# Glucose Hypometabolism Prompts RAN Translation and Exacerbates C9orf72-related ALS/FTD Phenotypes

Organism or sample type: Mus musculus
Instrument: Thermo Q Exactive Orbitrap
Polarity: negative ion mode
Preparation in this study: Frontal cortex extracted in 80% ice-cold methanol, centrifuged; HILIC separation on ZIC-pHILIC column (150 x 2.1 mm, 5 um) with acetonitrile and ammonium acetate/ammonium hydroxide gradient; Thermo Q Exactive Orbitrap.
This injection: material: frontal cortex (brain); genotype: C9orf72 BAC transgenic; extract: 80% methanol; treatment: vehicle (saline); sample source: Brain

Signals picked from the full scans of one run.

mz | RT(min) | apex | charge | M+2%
122.025 | 11.88 | 1.7e5 | - | -
228.027 | 11.88 | 7.6e4 | - | -
191.056 | 11.88 | 6.6e4 | - | -
665.214 | 11.88 | 6.0e4 | - | -
125.900 | 11.88 | 5.6e4 | - | -
157.087 | 11.88 | 5.3e4 | - | -
108.045 | 11.88 | 3.2e4 | - | -
157.014 | 11.90 | 9.4e4 | - | -
243.027 | 11.90 | 9.1e4 | - | -
135.045 | 11.90 | 8.3e4 | - | -
120.035 | 11.90 | 6.9e4 | - | -
164.071 | 11.90 | 6.3e4 | - | -
221.060 | 11.92 | 2.1e5 | - | -
115.022 | 11.92 | 1.6e5 | - | -
368.036 | 11.92 | 1.3e5 | - | -
426.041 | 11.92 | 1.2e5 | - | -
233.077 | 11.92 | 7.9e4 | - | -
127.015 | 11.94 | 2.2e5 | - | -
253.050 | 11.94 | 1.9e5 | - | -
71.014 | 11.98 | 3.3e5 | - | -
387.044 | 11.98 | 1.5e5 | - | -
427.065 | 11.98 | 1.4e5 | - | -
337.041 | 11.98 | 6.3e4 | - | -
72.009 | 11.98 | 5.7e4 | - | -
131.047 | 11.98 | 4.6e4 | - | -
157.050 | 12.00 | 9.2e4 | - | -
152.035 | 12.00 | 6.0e4 | - | -
196.023 | 12.02 | 3.2e5 | - | -
174.289 | 12.02 | 3.0e5 | - | -
157.123 | 12.02 | 2.7e5 | - | -
70.030 | 12.02 | 1.7e5 | - | -
179.014 | 12.02 | 1.4e5 | - | -
96.993 | 12.02 | 1.4e5 | - | -
174.344 | 12.02 | 1.3e5 | - | -
125.900 | 12.02 | 5.1e4 | - | -
498.076 | 12.04 | 2.5e5 | - | -
126.031 | 12.04 | 2.1e5 | - | -
255.233 | 12.04 | 1.8e5 | - | -
373.046 | 12.04 | 1.0e5 | - | -
71.014 | 12.08 | 2.0e5 | - | -
